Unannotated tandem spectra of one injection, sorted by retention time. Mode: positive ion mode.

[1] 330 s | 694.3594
111.044;11
155.071;100
156.074;8
173.081;39
174.085;6
199.098;6
217.107;49
218.112;7
261.133;18
345.155;5
389.178;13
390.185;4
433.208;16
605.284;7
649.305;12
650.308;5

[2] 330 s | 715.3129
155.071;1
344.130;1
366.140;1
695.326;1
715.314;100

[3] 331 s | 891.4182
133.086;1
155.071;2
156.074;1
173.081;1
217.106;1
218.112;1
261.134;1
349.186;1
433.208;1
434.210;1
564.264;1
671.290;1
672.289;1
694.330;1
870.430;1
871.446;1
872.456;1
887.461;1
888.470;1
889.456;1
891.418;100

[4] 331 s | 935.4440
89.059;1
111.044;1
155.071;2
173.082;2
174.083;1
181.086;1
217.106;2
218.109;1
261.132;1
262.135;1
287.153;1
390.182;1
433.206;1
434.209;1
460.223;1
477.227;1
605.281;1
650.308;1
671.286;2
672.285;1
694.349;1
695.336;1
914.467;1
915.469;1
931.490;3
932.490;3
933.504;1
935.445;100

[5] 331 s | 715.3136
155.070;1
174.082;1
217.107;1
244.142;1
344.125;1
388.159;1
699.695;1
715.314;100

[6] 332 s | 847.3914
147.049;2
155.070;2
172.097;2
174.091;2
217.112;2
219.113;2
261.136;3
273.052;1
381.355;2
392.417;2
402.202;1
433.204;3
493.510;1
498.718;1
522.764;2
542.229;2
560.840;1
581.182;2
617.281;2
622.017;2
650.307;2
671.291;3
672.285;2
723.222;2
826.394;2
827.410;3
834.323;2
847.392;100

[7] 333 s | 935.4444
99.048;2
155.069;6
172.107;2
173.082;2
199.102;1
217.106;4
244.170;2
254.099;1
261.130;3
262.144;2
305.152;1
372.170;1
448.995;1
477.235;2
478.236;2
499.722;1
575.540;1
620.689;1
651.311;1
671.284;4
675.326;1
693.327;1
731.095;1
902.986;1
915.484;2
919.659;2
931.503;2
935.444;100

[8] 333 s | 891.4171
129.057;5
135.008;3
155.070;4
159.065;3
172.097;3
173.090;3
214.077;4
253.174;4
269.121;3
344.148;3
415.126;3
420.084;3
474.996;4
493.162;3
514.947;3
538.712;3
548.139;5
569.186;3
583.999;4
600.819;3
618.318;4
661.090;3
671.286;9
694.333;3
716.008;4
799.948;3
826.361;3
891.420;100

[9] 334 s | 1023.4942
89.058;4
132.985;5
156.078;5
159.110;4
172.094;6
174.082;5
193.858;4
217.105;7
261.129;4
281.134;4
372.170;4
434.212;4
436.147;6
441.156;5
541.989;5
584.816;5
600.464;4
657.440;4
671.290;12
672.290;8
762.859;4
796.667;4
827.413;4
851.108;4
932.164;4
935.421;4
1020.566;5
1023.499;100

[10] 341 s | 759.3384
155.086;3
175.004;2
175.133;1
233.959;2
240.090;1
245.137;1
268.117;1
347.020;2
396.219;2
426.723;2
433.034;2
441.031;1
455.207;2
472.149;2
472.693;2
522.623;1
525.244;2
537.029;2
584.235;2
622.029;3
644.008;7
645.014;2
694.342;1
704.231;2
719.924;3
751.845;2
757.334;2
759.338;100

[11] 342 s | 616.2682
83.050;5
111.045;13
127.075;5
129.062;5
135.040;5
155.071;31
173.079;18
217.110;17
217.151;5
218.112;6
239.133;5
250.108;5
258.063;5
273.064;5
275.707;4
283.121;4
287.038;5
323.918;5
372.128;6
433.213;5
434.218;5
540.006;8
543.234;5
561.248;5
613.260;14
613.762;12
614.259;10
616.266;100

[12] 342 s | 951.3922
87.949;1
155.068;1
245.112;1
261.109;1
301.122;1
328.831;2
382.135;1
434.223;2
477.226;1
484.169;2
539.520;1
574.530;1
640.327;1
645.027;1
651.332;1
671.299;1
685.074;1
685.995;1
748.550;1
759.146;2
777.120;1
805.395;1
821.065;1
834.617;1
907.706;1
931.437;2
948.497;1
951.392;100

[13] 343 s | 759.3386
136.076;4
155.071;8
162.050;4
172.093;3
217.110;5
254.104;3
257.093;3
261.138;3
264.856;3
318.076;4
361.115;4
411.775;4
467.181;3
473.104;4
491.904;3
495.991;3
500.242;3
517.871;3
574.248;3
601.897;3
604.749;3
644.007;7
645.006;4
671.272;4
672.290;4
700.558;3
757.326;8
759.340;100

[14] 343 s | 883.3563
172.094;6
217.103;8
218.110;7
219.074;6
239.089;8
257.051;6
268.121;6
326.047;6
351.068;6
389.176;8
403.239;6
433.203;6
434.044;6
461.201;6
558.714;7
594.016;6
622.022;10
665.883;6
671.287;6
682.163;6
755.950;6
762.623;6
791.300;6
844.121;6
860.034;6
863.402;7
880.332;7
883.354;100

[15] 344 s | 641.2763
155.073;1
172.099;1
208.152;1
217.110;1
239.083;1
267.002;1
294.876;1
341.711;1
347.398;1
361.127;1
385.146;1
396.849;1
412.086;1
448.823;1
473.196;1
480.201;1
490.331;1
495.224;1
564.887;1
571.242;1
602.027;1
622.255;1
633.909;1
638.288;1
638.683;1
639.255;1
641.277;100

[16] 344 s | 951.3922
155.081;3
172.110;3
217.111;6
226.945;3
254.102;3
266.142;3
421.111;3
469.190;3
476.991;3
523.023;4
558.535;3
561.019;3
576.008;4
576.862;3
599.451;3
608.905;3
622.031;4
641.989;3
666.715;3
672.348;3
684.793;3
751.110;3
795.882;3
798.970;4
867.379;3
948.993;3
949.459;3
951.394;100

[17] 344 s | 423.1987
80.945;5
98.969;5
105.067;6
127.073;5
155.071;11
156.085;5
164.925;6
165.017;5
196.020;5
202.973;5
206.104;6
215.023;5
229.070;6
235.067;5
249.157;5
263.163;5
274.082;5
278.859;6
288.921;5
291.076;9
292.929;5
303.944;5
306.852;8
322.178;5
331.071;5
331.213;10
421.095;6
423.200;100

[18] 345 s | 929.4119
155.071;69
172.097;12
173.082;36
174.084;18
217.106;100
218.112;16
219.077;57
221.079;16
261.135;26
306.124;12
325.137;25
345.148;13
389.181;46
433.206;47
434.212;29
435.180;21
435.215;21
477.225;13
497.207;14
522.437;12
605.279;23
607.256;20
649.307;75
650.308;13
694.367;12
750.031;12
885.384;18
929.407;37

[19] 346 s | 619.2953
155.072;5
173.080;6
269.938;5
274.933;5
287.947;6
289.944;6
290.926;5
309.953;4
311.943;4
331.954;16
351.960;8
353.958;4
373.964;5
393.969;18
395.965;5
413.977;11
414.966;5
415.973;12
455.989;18
457.983;6
475.991;24
477.990;36
540.006;100
541.007;5
558.017;30
602.021;6

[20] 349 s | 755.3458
124.087;11
136.076;16
163.110;14
172.100;11
219.018;13
249.106;11
292.123;11
301.871;12
318.841;13
327.844;11
346.157;11
354.968;11
368.665;15
370.834;11
420.846;16
463.994;11
501.186;14
515.241;16
533.501;12
550.809;12
603.029;11
607.250;16
627.050;12
644.010;33
721.349;16
753.292;36
753.656;11
755.349;100

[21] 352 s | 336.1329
111.043;62
119.006;15
127.073;16
145.017;71
155.070;100
163.028;70
167.002;31
173.079;14
181.040;22
181.063;33
185.013;30
187.027;15
214.085;30
222.090;20
228.088;25
229.044;14
236.078;18
250.094;21
251.079;52
255.054;37
257.070;20
272.106;16
272.124;15
273.064;95
291.072;39
292.077;20
314.118;18
336.132;22

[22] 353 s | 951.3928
155.067;1
156.075;1
217.110;1
434.205;1
484.684;1
485.711;1
655.295;1
930.416;1
951.392;100

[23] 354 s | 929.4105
111.044;9
155.071;84
173.082;38
199.098;12
217.107;92
218.108;13
219.076;82
220.082;9
261.133;31
263.103;9
281.113;24
285.088;10
325.138;15
373.136;8
389.181;25
391.150;18
433.207;100
434.210;32
435.176;30
436.178;11
477.233;14
497.214;10
605.281;11
607.251;16
649.305;55
650.312;15
651.274;8
929.411;56

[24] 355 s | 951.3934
132.990;1
217.110;1
218.109;1
233.093;1
262.145;1
308.145;1
326.137;1
349.175;1
412.091;1
434.218;1
438.191;1
441.854;1
513.181;1
517.875;1
525.236;1
558.000;1
571.014;1
600.985;1
619.308;1
644.071;1
645.126;1
651.310;1
671.271;1
675.052;1
681.452;1
758.686;1
877.804;1
951.393;100

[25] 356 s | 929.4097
111.043;13
155.070;80
173.079;28
199.098;24
217.107;83
219.076;52
261.133;37
263.103;29
281.114;18
325.142;33
327.155;12
330.113;15
389.178;18
391.141;19
392.155;20
433.206;100
434.207;26
435.173;24
435.224;14
477.239;13
488.585;12
606.281;15
649.307;59
650.304;15
651.273;33
693.340;18
831.548;13
929.408;30

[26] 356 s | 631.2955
111.044;11
127.075;5
155.071;63
156.074;11
173.082;20
193.087;4
208.103;13
217.107;25
261.134;14
317.153;4
318.164;13
318.670;5
336.148;9
389.181;6
404.199;4
426.221;5
433.208;12
512.256;7
512.753;6
513.251;4
598.293;5
620.301;14
620.803;12
621.300;7
628.288;5
628.778;7
629.284;7
631.292;100

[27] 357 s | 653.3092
100.051;5
111.045;13
127.077;4
155.070;62
156.076;7
173.081;23
174.083;6
208.101;9
217.107;25
250.116;5
261.131;7
294.138;6
316.153;6
336.147;4
340.173;8
389.176;8
426.716;8
433.206;7
448.730;4
534.271;7
534.771;5
609.275;6
642.314;9
642.813;16
650.310;5
650.791;5
651.308;4
653.304;100

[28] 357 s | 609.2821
111.045;17
155.071;71
156.074;8
173.080;18
199.097;6
208.102;23
217.107;14
218.110;6
261.133;10
273.064;4
296.154;7
316.150;7
336.147;8
382.189;6
382.689;5
389.178;5
404.202;5
433.201;5
468.724;6
490.238;7
490.741;4
576.281;5
598.294;12
598.787;9
599.292;7
606.272;11
606.774;10
609.279;100

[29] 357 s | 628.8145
100.051;6
111.045;28
113.059;6
155.070;100
156.073;9
173.083;26
177.109;6
199.096;8
208.102;22
217.107;19
261.135;10
314.129;6
316.152;14
318.164;19
389.181;8
404.204;12
424.196;7
430.171;7
433.208;14
512.259;15
512.747;6
534.271;8
534.777;6
598.280;7
620.304;32
620.803;17
621.308;8
627.258;7

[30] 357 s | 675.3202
113.060;13
150.078;6
151.037;7
155.071;56
157.082;11
166.093;7
173.082;24
189.049;6
200.105;6
208.099;8
217.110;9
316.154;6
329.106;7
362.194;7
389.173;9
466.203;6
494.815;7
556.271;9
631.286;11
660.421;8
664.325;6
664.835;11
665.327;6
671.286;7
672.291;18
673.303;35
673.817;8
675.317;100

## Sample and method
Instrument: maXis
Method: C18 reversed phase, positive mode, LC-MS/MS, maXis Impact
Run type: blank
Title: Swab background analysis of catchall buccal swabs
